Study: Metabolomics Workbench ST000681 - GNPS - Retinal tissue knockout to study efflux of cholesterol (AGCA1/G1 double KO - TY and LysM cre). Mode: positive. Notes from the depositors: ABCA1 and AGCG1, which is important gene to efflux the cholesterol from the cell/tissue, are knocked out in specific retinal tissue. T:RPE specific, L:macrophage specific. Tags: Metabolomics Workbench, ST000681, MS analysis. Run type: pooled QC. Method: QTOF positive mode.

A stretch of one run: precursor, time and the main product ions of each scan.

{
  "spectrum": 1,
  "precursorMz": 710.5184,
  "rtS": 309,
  "m_z": [352.358, 417.155, 510.183, 592.449, 622.314, 663.355, 663.465],
  "intensity": [6, 5, 6, 100, 21, 4, 14]
}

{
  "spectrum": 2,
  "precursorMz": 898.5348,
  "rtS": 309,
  "m_z": [184.072, 340.359, 487.265, 510.188, 566.241, 592.447, 622.316, 622.400, 622.440, 663.449, 663.475, 663.523, 710.421, 710.509, 715.447, 715.495, 839.444, 839.472, 898.524],
  "intensity": [4, 5, 4, 4, 6, 84, 28, 4, 4, 4, 7, 5, 16, 41, 4, 7, 4, 7, 100]
}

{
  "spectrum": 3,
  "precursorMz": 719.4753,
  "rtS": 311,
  "m_z": [184.073, 219.174, 701.560, 702.446, 719.467],
  "intensity": [39, 14, 100, 11, 12]
}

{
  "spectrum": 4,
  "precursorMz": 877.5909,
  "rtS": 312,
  "m_z": [184.072, 599.503, 600.506, 852.555, 860.536],
  "intensity": [6, 19, 100, 51, 24]
}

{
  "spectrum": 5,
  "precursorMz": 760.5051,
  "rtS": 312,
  "m_z": [540.476, 664.467, 702.565, 723.541, 760.498],
  "intensity": [24, 31, 5, 100, 4]
}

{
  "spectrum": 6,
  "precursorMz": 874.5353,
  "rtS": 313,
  "m_z": [540.472, 623.504, 664.469, 691.467, 702.567, 723.541, 760.510, 760.590, 808.514, 815.464, 874.537],
  "intensity": [18, 100, 23, 7, 9, 91, 7, 7, 82, 10, 87]
}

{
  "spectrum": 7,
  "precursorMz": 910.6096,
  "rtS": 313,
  "m_z": [723.536, 724.539, 725.542, 852.555, 908.546],
  "intensity": [100, 14, 87, 17, 51]
}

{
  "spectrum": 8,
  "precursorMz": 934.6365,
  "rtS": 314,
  "m_z": [527.305, 693.362, 723.535, 724.539, 725.543, 749.429, 852.558, 908.550, 910.553, 934.643],
  "intensity": [4, 6, 22, 12, 90, 10, 15, 10, 100, 56]
}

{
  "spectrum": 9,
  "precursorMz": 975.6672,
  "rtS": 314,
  "m_z": [471.239, 527.302, 581.237, 637.305, 675.358, 693.365, 723.531, 724.537, 725.538, 731.416, 749.429, 805.496, 852.557, 876.562, 910.549, 934.646, 975.670],
  "intensity": [3, 6, 3, 6, 3, 8, 7, 4, 37, 5, 13, 3, 5, 3, 49, 71, 100]
}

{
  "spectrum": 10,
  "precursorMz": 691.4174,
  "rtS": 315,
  "m_z": [301.141, 313.273, 413.265, 599.504, 691.418],
  "intensity": [7, 11, 33, 100, 5]
}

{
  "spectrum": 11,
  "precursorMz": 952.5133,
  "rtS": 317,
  "m_z": [822.506, 858.576, 952.513],
  "intensity": [10, 100, 10]
}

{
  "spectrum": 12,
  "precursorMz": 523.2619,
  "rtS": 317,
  "m_z": [107.052, 131.048, 131.084, 133.064, 144.053, 159.019, 159.080, 179.106, 215.082, 235.169, 253.120, 277.216, 473.250, 473.336, 523.256],
  "intensity": [3, 6, 13, 4, 4, 10, 64, 7, 11, 39, 6, 10, 6, 3, 100]
}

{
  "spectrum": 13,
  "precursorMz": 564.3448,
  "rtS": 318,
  "m_z": [131.085, 159.020, 159.079, 179.105, 215.081, 219.172, 235.170, 253.119, 260.164, 277.215, 346.173, 473.257, 523.259, 523.341, 529.403, 547.393, 564.344],
  "intensity": [7, 11, 53, 4, 10, 23, 22, 4, 6, 11, 13, 11, 100, 4, 5, 5, 31]
}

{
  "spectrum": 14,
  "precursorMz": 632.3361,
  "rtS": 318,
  "m_z": [159.019, 159.077, 163.111, 215.080, 219.173, 235.167, 260.166, 277.216, 346.171, 399.326, 473.265, 523.262, 523.420, 523.469, 529.381, 547.415, 564.344, 564.419, 564.444],
  "intensity": [5, 20, 10, 9, 38, 20, 11, 9, 25, 6, 9, 100, 7, 5, 6, 5, 51, 7, 9]
}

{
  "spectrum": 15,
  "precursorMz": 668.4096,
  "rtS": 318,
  "m_z": [159.079, 163.111, 215.081, 215.142, 219.173, 231.077, 235.166, 253.124, 260.165, 309.187, 346.175, 473.256, 523.261, 523.404, 523.444, 539.258, 546.441, 547.334, 564.345, 564.410, 564.443, 595.318, 595.354, 632.341, 632.497, 651.379, 668.417],
  "intensity": [27, 16, 4, 10, 23, 8, 9, 13, 10, 4, 14, 4, 83, 6, 4, 22, 7, 4, 36, 9, 6, 78, 8, 5, 9, 100, 16]
}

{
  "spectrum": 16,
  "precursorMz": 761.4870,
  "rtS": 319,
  "m_z": [184.073, 219.174, 576.503, 595.465, 653.438, 670.467, 704.520, 718.513, 736.525],
  "intensity": [10, 7, 10, 16, 11, 4, 29, 5, 100]
}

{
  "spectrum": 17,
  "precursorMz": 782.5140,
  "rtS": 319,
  "m_z": [184.073, 778.539, 782.520],
  "intensity": [28, 100, 11]
}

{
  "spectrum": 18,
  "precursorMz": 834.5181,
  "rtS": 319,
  "m_z": [184.072, 649.516, 693.484, 778.537, 782.532, 834.518],
  "intensity": [4, 67, 24, 64, 14, 100]
}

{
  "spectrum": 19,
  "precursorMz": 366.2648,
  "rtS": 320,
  "m_z": [88.113, 149.023, 301.140, 366.264],
  "intensity": [100, 12, 38, 7]
}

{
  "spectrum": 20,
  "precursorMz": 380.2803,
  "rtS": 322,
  "m_z": [60.081, 102.128, 115.074, 149.023, 195.121, 205.089, 298.310, 363.318, 380.276],
  "intensity": [4, 100, 5, 79, 5, 8, 4, 16, 6]
}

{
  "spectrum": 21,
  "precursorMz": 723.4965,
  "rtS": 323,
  "m_z": [184.073, 625.519, 653.443, 675.431, 689.562],
  "intensity": [56, 7, 5, 12, 100]
}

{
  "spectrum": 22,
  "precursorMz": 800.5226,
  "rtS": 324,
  "m_z": [184.073, 689.553, 723.510, 728.524, 741.444, 800.521],
  "intensity": [29, 30, 4, 100, 4, 30]
}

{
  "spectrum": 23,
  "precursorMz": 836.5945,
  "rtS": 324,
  "m_z": [184.073, 651.524, 689.562, 728.520, 778.537, 800.518, 804.556],
  "intensity": [23, 12, 6, 27, 18, 14, 100]
}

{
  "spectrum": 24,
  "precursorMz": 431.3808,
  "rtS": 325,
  "m_z": [59.061, 88.111, 123.120, 133.096, 156.134, 163.108, 165.091, 166.099, 167.097, 175.137, 203.127, 203.143, 206.126, 223.140, 233.172, 261.160, 395.265, 395.385, 412.258, 412.286, 412.312, 412.361, 412.386, 412.427, 413.371, 431.385],
  "intensity": [9, 3, 8, 4, 4, 4, 7, 18, 9, 8, 5, 4, 7, 6, 4, 3, 65, 24, 8, 37, 20, 24, 8, 9, 6, 100]
}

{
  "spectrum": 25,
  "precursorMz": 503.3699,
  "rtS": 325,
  "m_z": [133.064, 149.093, 165.089, 166.091, 167.096, 175.131, 188.152, 191.102, 207.127, 367.273, 395.267, 395.353, 395.396, 412.276, 412.302, 412.379, 431.225, 431.258, 431.348, 431.384],
  "intensity": [5, 6, 6, 11, 4, 6, 4, 8, 5, 9, 38, 5, 21, 16, 18, 20, 9, 26, 21, 100]
}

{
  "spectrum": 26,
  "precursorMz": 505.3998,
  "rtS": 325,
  "m_z": [59.062, 165.090, 179.103, 395.264, 395.391, 412.293, 412.391, 431.246, 431.262, 431.384, 503.267, 503.307, 503.371, 503.400, 505.404],
  "intensity": [100, 8, 8, 24, 6, 18, 6, 6, 14, 38, 6, 6, 35, 7, 60]
}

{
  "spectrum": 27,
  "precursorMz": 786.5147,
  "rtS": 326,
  "m_z": [184.073, 431.377, 503.373, 505.415, 601.518, 645.488, 728.522, 786.515],
  "intensity": [3, 5, 6, 11, 35, 65, 5, 100]
}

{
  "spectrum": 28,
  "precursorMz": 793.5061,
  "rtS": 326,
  "m_z": [313.274, 599.506, 645.488, 771.522, 786.515, 788.537, 793.512],
  "intensity": [11, 100, 7, 9, 9, 18, 14]
}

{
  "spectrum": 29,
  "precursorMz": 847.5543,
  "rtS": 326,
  "m_z": [599.505, 649.513, 653.542, 771.520, 780.557, 786.501, 786.536, 788.556, 793.510, 821.535, 832.511, 838.563, 847.559],
  "intensity": [95, 100, 8, 12, 6, 6, 5, 12, 25, 6, 26, 30, 11]
}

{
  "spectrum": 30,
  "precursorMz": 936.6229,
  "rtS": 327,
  "m_z": [184.073, 717.490, 878.572, 900.558, 936.627],
  "intensity": [10, 5, 100, 9, 33]
}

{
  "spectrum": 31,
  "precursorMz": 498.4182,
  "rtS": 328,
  "m_z": [165.091, 193.085, 211.096, 252.268, 264.266, 282.275, 429.372, 446.445, 463.374, 464.443, 482.426, 482.462],
  "intensity": [46, 5, 11, 5, 52, 5, 100, 8, 20, 52, 4, 6]
}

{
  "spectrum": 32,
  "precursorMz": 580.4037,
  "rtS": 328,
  "m_z": [165.091, 193.083, 211.098, 252.268, 264.268, 413.302, 429.374, 463.377, 464.446, 498.345, 498.355, 498.417],
  "intensity": [54, 5, 12, 4, 43, 14, 100, 28, 46, 8, 6, 5]
}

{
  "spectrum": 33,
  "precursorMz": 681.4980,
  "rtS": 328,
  "m_z": [133.066, 165.091, 193.083, 211.095, 219.171, 252.267, 264.267, 413.307, 429.372, 446.435, 463.383, 464.445, 482.391, 482.456, 498.343, 498.366, 498.429, 565.225, 580.539, 621.306, 681.503],
  "intensity": [5, 29, 7, 13, 42, 5, 39, 23, 100, 7, 26, 38, 9, 8, 4, 13, 9, 4, 9, 10, 11]
}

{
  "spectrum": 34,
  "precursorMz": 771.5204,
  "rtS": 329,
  "m_z": [184.072, 599.505, 721.587, 730.538, 754.539],
  "intensity": [26, 5, 6, 71, 100]
}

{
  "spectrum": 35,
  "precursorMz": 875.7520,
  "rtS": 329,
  "m_z": [184.072, 599.506, 721.579, 730.540, 754.537, 771.523],
  "intensity": [8, 18, 7, 75, 100, 10]
}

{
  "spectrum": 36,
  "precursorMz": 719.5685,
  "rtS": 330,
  "m_z": [184.073, 692.518, 719.571],
  "intensity": [87, 100, 50]
}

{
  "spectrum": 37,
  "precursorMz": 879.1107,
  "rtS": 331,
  "m_z": [124.999, 184.072, 184.961, 185.075, 876.769],
  "intensity": [7, 100, 4, 25, 19]
}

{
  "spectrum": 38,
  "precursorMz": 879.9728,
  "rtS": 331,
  "m_z": [184.073, 185.075, 695.503],
  "intensity": [100, 22, 6]
}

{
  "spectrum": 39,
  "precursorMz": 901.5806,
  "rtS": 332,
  "m_z": [184.073, 185.076, 696.501, 717.487, 718.489, 841.479, 842.483, 880.578, 898.681],
  "intensity": [15, 5, 7, 14, 98, 9, 100, 85, 5]
}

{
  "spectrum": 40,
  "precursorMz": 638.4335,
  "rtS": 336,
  "m_z": [88.113, 327.079, 335.179, 383.142, 439.201, 495.263, 509.179, 551.331, 565.251, 568.358, 609.378, 621.311, 638.432],
  "intensity": [14, 8, 5, 20, 63, 45, 28, 81, 13, 8, 84, 100, 49]
}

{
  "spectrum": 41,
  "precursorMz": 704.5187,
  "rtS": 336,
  "m_z": [184.074, 223.052, 383.143, 439.206, 453.128, 495.270, 509.186, 551.330, 565.248, 609.386, 621.309, 638.348, 638.439, 704.527],
  "intensity": [26, 5, 7, 20, 9, 18, 25, 36, 17, 36, 100, 16, 31, 58]
}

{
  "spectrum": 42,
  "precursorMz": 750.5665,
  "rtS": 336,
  "m_z": [184.073, 439.204, 495.268, 509.185, 551.328, 565.246, 609.385, 621.307, 638.343, 638.436, 704.519, 750.569],
  "intensity": [62, 14, 11, 18, 32, 10, 28, 77, 13, 20, 100, 85]
}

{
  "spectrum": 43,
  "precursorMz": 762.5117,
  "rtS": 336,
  "m_z": [184.073, 551.330, 609.385, 621.310, 621.487, 638.435, 704.530, 750.562, 762.510],
  "intensity": [11, 5, 5, 15, 96, 5, 16, 32, 100]
}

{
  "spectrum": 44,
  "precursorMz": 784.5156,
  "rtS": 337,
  "m_z": [184.073, 219.174, 599.506, 621.309, 621.490, 704.525, 750.561, 762.508],
  "intensity": [4, 100, 6, 6, 96, 9, 16, 74]
}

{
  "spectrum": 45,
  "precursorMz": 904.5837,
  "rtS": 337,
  "m_z": [613.521, 695.502, 832.582, 842.581, 904.574],
  "intensity": [35, 7, 4, 100, 16]
}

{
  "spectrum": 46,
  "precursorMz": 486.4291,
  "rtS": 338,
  "m_z": [59.062, 137.091, 353.311, 437.402, 469.404],
  "intensity": [100, 14, 67, 50, 52]
}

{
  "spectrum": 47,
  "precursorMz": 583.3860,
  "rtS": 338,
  "m_z": [163.111, 219.175, 469.389, 469.429, 486.359, 486.395, 486.428, 583.388],
  "intensity": [7, 100, 16, 5, 4, 5, 41, 47]
}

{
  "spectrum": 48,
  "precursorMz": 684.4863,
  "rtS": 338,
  "m_z": [119.086, 219.176, 399.312, 486.413, 486.438, 533.388, 583.377, 583.412, 583.552, 667.455, 684.487],
  "intensity": [41, 100, 5, 5, 16, 4, 21, 8, 4, 31, 24]
}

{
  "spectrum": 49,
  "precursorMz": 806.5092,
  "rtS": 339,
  "m_z": [184.073, 185.076, 186.077, 219.174, 220.177, 221.181, 370.174, 588.339, 756.554, 803.968],
  "intensity": [100, 16, 6, 9, 10, 7, 9, 11, 98, 8]
}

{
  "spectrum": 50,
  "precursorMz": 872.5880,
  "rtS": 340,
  "m_z": [184.073, 830.570, 872.585],
  "intensity": [37, 100, 47]
}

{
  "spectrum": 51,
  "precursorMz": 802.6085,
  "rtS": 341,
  "m_z": [219.174, 220.177, 729.467, 785.528, 792.556],
  "intensity": [100, 76, 11, 56, 13]
}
